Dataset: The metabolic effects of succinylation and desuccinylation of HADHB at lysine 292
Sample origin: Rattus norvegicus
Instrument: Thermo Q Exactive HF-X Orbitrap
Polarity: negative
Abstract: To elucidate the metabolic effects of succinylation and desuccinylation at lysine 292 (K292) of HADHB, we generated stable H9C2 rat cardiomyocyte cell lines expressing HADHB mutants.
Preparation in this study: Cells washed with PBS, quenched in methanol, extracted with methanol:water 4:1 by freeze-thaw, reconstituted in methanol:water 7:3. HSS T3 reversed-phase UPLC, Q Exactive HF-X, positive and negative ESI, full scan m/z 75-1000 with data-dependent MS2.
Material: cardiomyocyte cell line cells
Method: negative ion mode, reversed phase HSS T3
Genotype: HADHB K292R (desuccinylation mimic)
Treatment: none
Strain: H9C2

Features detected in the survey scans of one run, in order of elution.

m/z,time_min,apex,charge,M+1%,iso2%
163.1118,5.42,3.6e5,-,-,-
154.8676,5.42,3.4e5,-,-,-
269.1401,5.43,2.4e6,-,-,-
431.2275,5.43,1.0e6,-,-,-
179.1071,5.43,8.2e5,-,-,-
277.1447,5.43,7.5e5,-,-,-
255.0545,5.43,6.5e5,-,-,-
140.0345,5.43,5.3e5,-,-,-
231.9779,5.43,4.4e5,-,-,-
126.0186,5.43,3.6e5,-,-,-
180.0659,5.43,3.6e5,-,-,-
196.0477,5.43,3.4e5,-,-,-
135.0804,5.44,3.1e6,-,-,-
320.1854,5.44,5.3e5,-,-,-
199.8044,5.45,1.0e6,-,-,-
297.1706,5.45,1.0e6,-,-,-
133.0497,5.45,6.6e5,-,-,-
238.9682,5.45,4.7e5,-,-,-
249.1489,5.45,4.1e5,-,-,-
234.1120,5.47,9.8e5,-,-,-
410.2995,5.47,7.9e5,-,-,-
494.3112,5.47,7.8e5,-,-,-
469.2608,5.47,7.8e5,-,-,-
102.8253,5.47,4.9e5,-,-,-
174.8862,5.47,4.8e5,-,-,-
102.8290,5.47,4.1e5,-,-,-
478.2941,5.47,4.1e5,-,-,-
471.3244,5.48,3.1e6,1,38,-
509.2842,5.48,2.7e6,1,38,-
285.1263,5.48,2.0e6,1,16,-
209.1180,5.48,1.4e6,-,-,-
209.0844,5.48,1.2e6,-,-,-
443.1692,5.48,6.8e5,-,-,-
324.2179,5.48,6.4e5,-,-,-
209.0665,5.48,5.0e5,-,-,-
108.9009,5.48,4.9e5,-,-,-
108.0443,5.48,4.4e5,-,-,-
180.0581,5.48,3.6e5,-,-,-
218.0061,5.48,3.6e5,-,-,-
590.2001,5.49,3.2e6,-,-,-
143.0491,5.49,1.5e6,-,-,-
180.0296,5.49,7.4e5,-,-,-
789.6063,5.49,6.5e5,-,-,-
255.8218,5.49,3.9e5,-,-,-
173.1169,5.50,3.4e6,-,-,-
345.0467,5.50,7.5e5,-,-,-
764.5306,5.50,4.2e5,-,-,-
143.0203,5.50,3.8e5,-,-,-
193.0990,5.50,3.7e5,-,-,-
249.1129,5.52,4.4e6,-,-,-
263.1281,5.52,4.1e6,1,16,-
165.0909,5.52,2.3e6,-,-,-
116.9172,5.52,5.4e5,-,-,-
219.1388,5.52,4.5e5,-,-,-
201.0758,5.52,3.4e5,-,-,-
256.1912,5.53,2.6e6,-,-,-
155.1065,5.53,2.5e6,-,-,-
125.0233,5.53,1.8e6,-,-,-
127.0388,5.53,1.1e6,-,-,-
498.2625,5.53,5.2e5,-,-,-
223.0176,5.53,3.8e5,-,-,-
716.2677,5.54,1.6e6,2,56,-
195.0656,5.54,5.8e5,-,-,-
119.0240,5.54,3.9e5,-,-,-
217.1224,5.55,2.3e6,-,-,-
301.1645,5.55,1.9e6,-,-,-
588.1878,5.55,1.4e6,-,-,-
297.0887,5.55,6.5e5,-,-,-
267.1230,5.55,5.1e5,-,-,-
188.1004,5.55,4.1e5,-,-,-
393.0447,5.55,3.9e5,-,-,-
344.9781,5.55,3.5e5,-,-,-
173.0449,5.55,3.4e5,-,-,-
141.0910,5.57,4.1e6,-,-,-
197.8077,5.57,1.9e6,-,-,-
325.1657,5.57,1.6e6,-,-,-
207.0656,5.57,1.4e6,-,-,-
191.1069,5.57,1.3e6,-,-,-
482.1455,5.57,8.8e5,-,-,-
132.0293,5.57,3.8e5,-,-,-
197.1538,5.58,4.7e6,1,14,-
327.2176,5.58,2.5e6,1,16,-
522.2803,5.58,1.1e6,-,-,-
116.9370,5.58,7.2e5,-,-,-
369.2039,5.58,4.6e5,-,-,-
155.0339,5.58,3.7e5,-,-,-
144.0447,5.58,3.5e5,-,-,-
126.0301,5.58,3.4e5,-,-,-
445.1837,5.59,2.0e6,-,-,-
179.0698,5.59,1.9e6,-,-,-
315.0569,5.59,1.4e6,-,-,-
206.1171,5.59,1.0e6,-,-,-
265.1056,5.59,9.3e5,-,-,-
205.0867,5.59,5.5e5,-,-,-
215.1983,5.59,4.4e5,-,-,-
161.9130,5.59,4.1e5,-,-,-
481.1629,5.60,1.3e6,-,-,-
287.2227,5.60,6.0e5,-,-,-
478.2936,5.60,3.6e5,-,-,-
135.0492,5.60,3.4e5,-,-,-
197.0601,5.62,2.8e6,-,-,-
215.1643,5.62,1.7e6,-,-,-
305.0823,5.62,1.2e6,-,-,-
654.7644,5.62,9.3e5,2,82,-
293.1400,5.62,5.4e5,-,-,-
271.1546,5.62,4.4e5,-,-,-
237.1129,5.63,3.1e6,-,-,-
159.9385,5.63,6.1e5,-,-,-
255.1598,5.64,6.2e5,-,-,-
297.1326,5.64,5.6e5,-,-,-
231.1039,5.64,5.6e5,-,-,-
157.8622,5.64,4.4e5,-,-,-
417.3214,5.64,3.4e5,-,-,-
143.9902,5.64,3.4e5,-,-,-
529.9485,5.64,3.4e5,-,-,-
237.1483,5.65,5.1e6,1,17,-
125.0962,5.65,2.3e6,-,-,-
221.1178,5.65,2.0e6,-,-,-
373.0439,5.65,8.3e5,-,-,-
236.1406,5.65,6.7e5,-,-,-
180.0659,5.65,4.2e5,-,-,-
231.9778,5.65,3.7e5,-,-,-
747.5051,5.65,3.5e5,-,-,-
251.1131,5.67,2.2e6,-,-,-
314.1613,5.67,1.2e6,-,-,-
311.1341,5.67,6.1e5,-,-,-
235.0975,5.67,5.8e5,-,-,-
868.5968,5.67,4.7e5,-,-,-
427.0274,5.67,4.6e5,-,-,-
240.0803,5.67,3.4e5,-,-,-
306.0765,5.68,2.4e6,-,-,-
370.0187,5.68,1.9e6,-,-,-
588.1886,5.68,1.2e6,-,-,-
275.2230,5.68,6.0e5,-,-,-
144.0291,5.68,5.5e5,-,-,-
168.0459,5.68,4.2e5,-,-,-
520.2671,5.68,4.0e5,-,-,-
187.1335,5.69,3.3e6,-,-,-
217.1225,5.69,2.5e6,-,-,-
185.1542,5.69,1.2e6,-,-,-
186.1209,5.69,6.2e5,-,-,-
489.2128,5.69,5.5e5,-,-,-
348.2752,5.69,5.4e5,-,-,-
136.0987,5.69,3.9e5,-,-,-
94.9893,5.69,3.4e5,-,-,-
232.1345,5.70,7.7e5,-,-,-
283.1546,5.70,6.6e5,-,-,-
374.0445,5.70,3.6e5,-,-,-
389.2900,5.70,3.5e5,-,-,-
315.0569,5.72,4.0e6,1,25,17
351.0337,5.72,2.9e6,1,28,42
311.1854,5.72,2.3e6,1,24,-
401.3014,5.72,2.0e6,-,-,-
445.1842,5.72,1.8e6,1,30,-
225.0247,5.72,1.4e6,-,-,-
481.1644,5.72,8.9e5,-,-,-
115.9195,5.72,5.5e5,-,-,-
280.1683,5.72,5.4e5,-,-,-
260.1004,5.72,4.0e5,-,-,-
155.0340,5.72,4.0e5,-,-,-
177.0915,5.73,3.1e6,-,-,-
235.1337,5.73,1.5e6,-,-,-
505.2066,5.73,9.6e5,-,-,-
116.9370,5.73,8.1e5,-,-,-
249.1130,5.74,4.1e6,1,16,-
87.0439,5.74,2.7e6,-,-,-
180.1021,5.74,1.2e6,-,-,-
207.1387,5.74,9.0e5,-,-,-
146.0363,5.74,7.9e5,-,-,-
219.1051,5.74,6.9e5,-,-,-
289.0089,5.74,3.5e5,-,-,-
153.0910,5.75,2.1e6,-,-,-
570.2845,5.75,8.9e5,-,-,-
116.9390,5.75,4.9e5,-,-,-
337.1645,5.75,3.6e5,-,-,-
180.0296,5.75,3.4e5,-,-,-
286.2018,5.77,1.4e6,-,-,-
304.2118,5.77,1.3e6,-,-,-
259.1372,5.77,9.4e5,-,-,-
226.1805,5.77,6.4e5,-,-,-
216.8532,5.77,5.7e5,-,-,-
869.6145,5.77,4.8e5,-,-,-
283.1909,5.77,4.0e5,-,-,-
227.1286,5.78,2.9e6,-,-,-
153.1276,5.78,2.8e6,-,-,-
201.9564,5.78,1.6e6,-,-,-
135.8938,5.78,9.1e5,-,-,-
179.1074,5.78,8.9e5,-,-,-
262.1576,5.78,7.2e5,-,-,-
281.0849,5.78,6.5e5,-,-,-
598.3097,5.78,5.4e5,-,-,-
795.5468,5.78,4.8e5,-,-,-
160.9350,5.78,4.7e5,-,-,-
352.0750,5.78,4.5e5,-,-,-
568.2651,5.78,4.1e5,-,-,-
249.1492,5.78,4.0e5,-,-,-
233.1175,5.78,3.6e5,-,-,-
85.0033,5.78,3.5e5,-,-,-
189.1127,5.79,8.1e5,-,-,-
183.1383,5.79,8.0e5,-,-,-
